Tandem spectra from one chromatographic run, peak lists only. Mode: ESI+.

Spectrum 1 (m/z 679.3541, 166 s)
393.086: 4, 525.183: 8, 526.180: 7, 581.243: 25, 582.247: 40, 637.304: 39, 638.309: 100, 679.358: 11

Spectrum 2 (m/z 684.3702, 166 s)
429.085: 5, 526.190: 4, 582.248: 5, 583.238: 14, 638.313: 7, 639.315: 25, 643.313: 60, 661.304: 3, 661.333: 11, 684.369: 100

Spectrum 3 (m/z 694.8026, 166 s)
337.024: 10, 393.089: 9, 457.086: 5, 469.108: 7, 525.183: 18, 579.533: 83, 579.579: 7, 581.245: 95, 628.253: 4, 637.304: 96, 643.323: 4, 654.347: 11, 656.282: 62, 658.267: 12, 679.216: 6, 686.290: 51, 694.808: 100

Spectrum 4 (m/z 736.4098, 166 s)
100.114: 11, 393.097: 1, 525.194: 1, 637.298: 5, 660.296: 1, 714.271: 6, 733.982: 1, 734.047: 2, 736.412: 100

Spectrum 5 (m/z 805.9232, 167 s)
321.210: 8, 525.180: 10, 581.243: 40, 637.312: 100, 656.281: 10, 665.295: 9, 797.404: 55, 797.464: 15, 805.916: 42

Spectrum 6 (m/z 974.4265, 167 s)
581.242: 16, 582.249: 20, 583.253: 11, 637.304: 71, 638.309: 100, 639.312: 60, 640.317: 21, 654.331: 14, 655.334: 19, 656.338: 16, 657.344: 4, 974.433: 47

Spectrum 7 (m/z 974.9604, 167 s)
581.242: 19, 637.306: 100, 638.310: 13, 639.312: 12, 640.315: 6, 654.332: 14, 659.288: 80, 974.952: 80

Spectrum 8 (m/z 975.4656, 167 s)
581.243: 20, 582.248: 8, 637.305: 99, 638.309: 51, 639.311: 5, 654.333: 15, 655.335: 5, 659.287: 87, 660.290: 41, 966.951: 4, 975.457: 100

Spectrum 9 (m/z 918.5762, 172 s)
525.182: 4, 581.245: 24, 637.304: 83, 918.578: 100

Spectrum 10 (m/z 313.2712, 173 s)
91.054: 52, 149.023: 76, 163.114: 9, 205.085: 34, 225.182: 7, 253.207: 22, 263.235: 12, 313.275: 100

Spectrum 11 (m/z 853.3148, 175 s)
217.017: 33, 617.173: 2, 658.992: 6, 659.288: 49, 662.929: 2, 853.321: 100

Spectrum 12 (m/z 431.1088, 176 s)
116.967: 17, 134.978: 5, 195.036: 56, 237.083: 100, 431.112: 6

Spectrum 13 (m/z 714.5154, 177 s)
184.077: 9, 227.132: 9, 261.224: 2, 335.263: 6, 415.228: 8, 415.248: 2, 441.233: 4, 441.256: 3, 491.380: 5, 509.393: 7, 545.380: 3, 627.458: 4, 629.481: 6, 653.247: 6, 654.115: 4, 661.472: 2, 679.487: 12, 696.427: 6, 696.497: 10, 697.486: 5, 712.204: 3, 714.518: 100

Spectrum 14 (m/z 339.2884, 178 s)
67.055: 2, 69.072: 8, 79.053: 1, 81.069: 2, 83.087: 1, 93.072: 4, 98.975: 6, 98.985: 2, 100.048: 2, 116.970: 8, 132.900: 3, 149.132: 1, 158.997: 4, 247.247: 1, 256.965: 25, 298.010: 4, 321.211: 6, 339.289: 100

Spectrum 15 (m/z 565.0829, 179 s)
195.036: 25, 310.998: 6, 329.009: 15, 371.055: 100, 565.084: 9

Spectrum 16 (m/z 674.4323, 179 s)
184.073: 21, 195.037: 3, 341.319: 3, 371.059: 2, 480.346: 6, 557.167: 7, 586.396: 4, 614.183: 15, 614.251: 8, 615.361: 3, 616.177: 49, 656.376: 3, 674.440: 100

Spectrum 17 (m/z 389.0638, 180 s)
116.969: 31, 134.978: 4, 195.036: 100, 371.055: 16, 389.066: 4

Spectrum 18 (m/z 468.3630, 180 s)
62.063: 4, 116.970: 12, 155.005: 4, 195.035: 16, 294.316: 44, 294.334: 18, 295.318: 17, 295.334: 8, 296.323: 100, 312.325: 24, 313.321: 4, 313.337: 13, 314.332: 83, 393.296: 20, 394.300: 30, 425.298: 14, 425.316: 5, 450.326: 97

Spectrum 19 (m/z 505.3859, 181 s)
137.098: 4, 176.959: 5, 177.093: 8, 195.037: 8, 207.212: 8, 231.137: 4, 427.361: 27, 443.217: 12, 444.224: 100, 445.369: 8, 462.233: 32, 487.331: 17, 487.385: 33

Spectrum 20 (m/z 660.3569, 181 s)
116.967: 14, 195.037: 100, 294.309: 6, 312.325: 4, 466.328: 31, 600.310: 5, 602.245: 4, 660.362: 97

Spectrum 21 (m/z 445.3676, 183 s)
137.095: 4, 147.066: 4, 165.090: 34, 165.108: 7, 179.105: 4, 191.107: 6, 195.034: 5, 205.120: 15, 217.120: 5, 251.100: 9, 283.247: 6, 341.025: 17, 403.361: 9, 427.360: 100, 445.364: 71

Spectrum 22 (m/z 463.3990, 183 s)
59.063: 7, 112.085: 11, 133.098: 1, 165.093: 1, 195.035: 18, 205.123: 3, 225.173: 8, 281.060: 5, 342.018: 4, 403.122: 6, 403.357: 17, 427.345: 14, 427.357: 8, 445.373: 13, 445.393: 17, 446.140: 2, 463.401: 100

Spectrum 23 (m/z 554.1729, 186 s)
207.033: 16, 223.064: 28, 266.999: 31, 281.051: 27, 297.080: 11, 355.069: 80, 371.102: 100, 537.147: 8, 554.177: 16

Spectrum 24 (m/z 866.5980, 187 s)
184.074: 2, 277.215: 4, 293.215: 7, 383.246: 1, 505.351: 3, 521.348: 11, 557.162: 1, 559.368: 2, 616.170: 4, 675.469: 2, 681.481: 4, 691.440: 2, 691.453: 3, 715.466: 2, 797.557: 3, 808.551: 1, 813.532: 1, 815.568: 2, 831.554: 3, 831.573: 2, 848.591: 7, 866.591: 100

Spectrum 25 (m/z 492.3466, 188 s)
95.090: 1, 127.084: 1, 320.330: 22, 320.351: 2, 338.345: 11, 338.369: 2, 369.012: 1, 390.975: 3, 390.985: 2, 409.181: 2, 411.097: 1, 418.300: 2, 432.233: 1, 457.339: 4, 474.339: 19, 492.344: 100

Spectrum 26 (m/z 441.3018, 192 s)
81.077: 7, 109.103: 14, 121.103: 100, 135.118: 28, 137.092: 86, 137.131: 37, 137.157: 19, 143.085: 19, 149.131: 64, 177.131: 42, 195.033: 22, 203.068: 56, 203.171: 34, 205.196: 45, 219.102: 35, 243.209: 37, 291.159: 40, 291.717: 54, 320.954: 14, 385.236: 34, 385.251: 57

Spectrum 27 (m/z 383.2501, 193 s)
135.115: 8, 145.100: 8, 282.154: 6, 309.209: 65, 323.228: 34, 383.246: 100

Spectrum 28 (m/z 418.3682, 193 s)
124.070: 3, 152.071: 35, 224.138: 16, 323.255: 3, 383.315: 10, 401.226: 11, 401.245: 4, 418.365: 100

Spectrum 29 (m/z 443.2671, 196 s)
309.210: 100, 323.227: 22, 327.221: 11, 383.250: 16, 443.269: 76

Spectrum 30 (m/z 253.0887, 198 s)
59.064: 43, 116.968: 82, 134.978: 6, 195.036: 100, 253.089: 8

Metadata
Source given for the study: Homo sapiens/Rattus norvegicus
Run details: method: QTOF positive mode
Project: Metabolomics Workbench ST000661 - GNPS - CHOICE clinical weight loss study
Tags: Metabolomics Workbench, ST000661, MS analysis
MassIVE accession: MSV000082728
